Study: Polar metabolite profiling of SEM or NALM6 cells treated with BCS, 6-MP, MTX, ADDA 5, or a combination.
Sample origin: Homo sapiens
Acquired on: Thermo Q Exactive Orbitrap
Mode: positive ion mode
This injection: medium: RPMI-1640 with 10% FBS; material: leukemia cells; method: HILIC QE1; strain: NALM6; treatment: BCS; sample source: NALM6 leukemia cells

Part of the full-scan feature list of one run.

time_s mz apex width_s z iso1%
513 184.064 1.5e6 19 - -
515 106.050 2.8e6 16 - -
515 144.065 2.3e6 6 - -
517 118.061 1.6e6 14 - -
518 180.086 5.5e6 26 1 5
518 216.063 3.9e6 13 1 7
518 262.050 2.3e6 22 - -
518 184.081 9.5e5 19 - -
520 162.076 1.7e7 26 1 6
520 350.071 1.1e6 18 1 15
520 220.081 1.0e6 19 1 10
525 399.144 2.9e6 18 1 17
528 688.134 1.1e6 14 1 29
529 104.107 6.2e6 19 - -
529 419.081 1.4e6 18 1 18
533 505.068 8.6e7 16 1 20
533 477.080 1.3e7 19 1 20
533 508.072 9.6e6 16 1 16
533 98.984 4.4e6 6 - -
533 118.086 4.1e6 100 - -
533 527.051 3.2e6 18 1 20
533 196.060 3.0e6 19 1 9
533 306.075 2.9e6 16 1 14
533 147.076 2.9e6 51 - -
533 459.070 2.9e6 21 1 18
533 308.090 2.2e6 16 1 18
533 216.086 1.9e6 21 1 9
533 180.065 1.2e6 22 1 11
533 214.070 1.2e6 19 - -
533 415.080 9.6e5 19 1 23
534 173.021 1.2e7 13 1 4
534 98.071 6.6e6 27 - -
534 100.063 2.5e6 11 - -
534 321.092 2.2e6 22 1 14
534 125.084 1.9e6 13 - -
534 83.060 1.4e6 101 - -
534 76.039 1.1e6 27 - -
536 345.034 1.6e6 10 - -
537 98.984 4.8e6 8 - -
537 140.010 3.1e6 13 - -
537 195.003 2.2e6 16 1 9
537 329.061 1.1e6 14 1 12
537 560.078 1.0e6 16 - -
539 275.087 1.7e6 30 1 12
541 162.055 1.6e6 35 - -
544 250.092 7.6e6 13 1 12
545 166.063 1.1e6 19 - -
547 120.065 3.8e6 16 - -
547 125.084 1.6e6 6 - -
549 128.034 1.1e6 58 - -
550 166.071 1.5e8 13 1 5
550 428.036 3.2e6 19 1 11
550 320.108 1.6e6 19 1 13
552 98.071 4.9e6 115 - -
552 125.084 1.8e6 14 1 8
553 166.064 1.2e6 21 - -
553 124.082 1.2e6 24 - -
557 232.081 1.4e6 43 - -
558 402.087 2.6e6 13 1 12
558 165.087 2.0e6 11 - -
558 278.086 1.8e6 48 1 11
558 407.042 1.3e6 11 - -
558 296.097 1.2e6 19 - -
560 293.097 3.1e6 19 1 11
560 192.050 2.8e6 18 1 7
560 174.039 9.5e5 19 - -
561 210.060 4.6e6 18 1 6
561 350.071 2.6e6 27 1 14
561 131.034 1.6e6 26 - -
563 231.097 1.0e6 18 1 11
565 100.063 2.3e6 8 - -
568 112.039 3.5e6 40 1 4
568 191.066 2.2e6 18 1 7
568 291.082 1.2e6 14 1 10
569 349.054 3.9e6 14 1 9
569 204.050 2.5e6 13 1 8
571 102.055 3.7e6 48 - -
571 137.045 2.9e6 14 1 5
574 125.084 1.5e6 65 1 9
574 124.082 1.2e6 24 - -
578 263.123 2.9e6 18 1 11
578 234.108 1.1e6 26 1 11
582 314.107 1.0e6 15 1 15
584 125.090 1.0e7 61 - -
586 335.073 1.5e6 13 1 10
599 347.071 2.5e6 16 1 9
599 369.053 1.1e6 15 1 14
599 124.082 1.1e6 32 - -
599 124.082 9.3e5 44 - -
603 99.079 1.8e6 37 - -
608 340.087 3.2e6 19 1 12
613 210.060 4.7e6 13 1 6
615 136.061 2.0e6 11 - -
618 737.993 9.2e5 16 1 31
621 508.002 8.6e6 21 1 13
621 136.061 3.5e6 11 - -
621 529.969 2.3e6 16 1 26
621 291.129 1.4e6 14 1 9
623 570.998 1.7e6 18 1 29
623 348.070 1.4e6 26 1 11
623 344.108 1.3e6 13 1 15
623 428.036 1.2e6 26 - -
623 124.082 1.0e6 44 - -
624 74.096 1.2e6 105 - -
631 177.050 7.7e6 13 1 5
631 134.044 5.0e6 13 1 5
631 199.032 3.3e6 13 1 4
631 159.040 1.2e6 13 1 7
632 136.061 6.6e6 6 1 6
637 362.119 1.9e6 15 1 15
637 125.084 1.1e6 11 - -
637 375.114 9.4e5 11 1 14
644 125.084 1.3e6 8 - -
647 99.079 1.8e6 47 - -
649 74.096 1.3e6 23 - -
657 125.084 1.3e6 42 - -
662 364.098 2.3e6 15 1 13
665 123.040 9.5e5 19 1 11
666 118.086 2.6e6 42 - -
666 164.066 1.6e6 21 1 4
678 180.086 5.9e6 52 1 7
678 162.076 5.1e6 52 1 8
689 74.096 1.2e6 15 - -
693 118.086 3.6e6 54 - -
709 322.992 1.2e6 11 1 8
717 125.090 8.8e6 47 - -
717 125.084 1.4e6 26 - -
722 99.079 2.1e6 10 - -
722 124.083 1.0e6 10 - -
723 328.074 2.6e6 13 1 11
725 306.092 4.5e6 13 1 10
725 263.087 1.5e6 15 1 10
733 125.084 1.2e6 13 - -
743 74.096 1.4e6 23 - -
748 136.061 1.7e6 170 - -
749 74.096 1.2e6 10 - -
749 363.055 1.2e6 16 1 15
753 523.997 1.2e6 20 1 12
758 99.079 2.4e6 39 - -
758 125.084 1.3e6 26 - -
758 124.081 1.1e6 7 - -
759 125.090 8.6e6 18 1 3
759 74.096 1.2e6 21 - -
759 124.083 9.5e5 13 - -
763 125.090 8.3e6 11 1 3
776 99.079 1.9e6 10 - -
777 171.149 2.0e6 72 - -
777 125.084 1.0e6 23 - -
785 99.079 1.7e6 11 - -
794 99.079 1.8e6 7 - -
808 99.079 1.6e6 16 - -
808 100.063 1.1e6 10 1 6
810 322.076 3.2e6 13 1 13
810 344.058 2.3e6 15 1 11
810 147.112 1.3e6 20 - -
815 155.127 1.2e6 20 - -
815 74.096 1.2e6 16 - -
820 171.149 1.9e6 26 - -
828 99.079 1.7e6 18 - -
828 125.084 9.2e5 25 - -
833 99.079 1.7e6 8 - -
835 74.096 1.0e6 11 - -
848 175.119 3.8e7 28 1 6
848 185.127 6.0e6 26 - -
848 171.149 2.0e6 110 - -
885 74.096 1.1e6 56 - -
913 99.079 1.0e6 61 - -
987 171.149 1.9e6 51 - -
1000 171.149 1.8e6 12 - -
1023 163.071 1.2e6 39 1 5
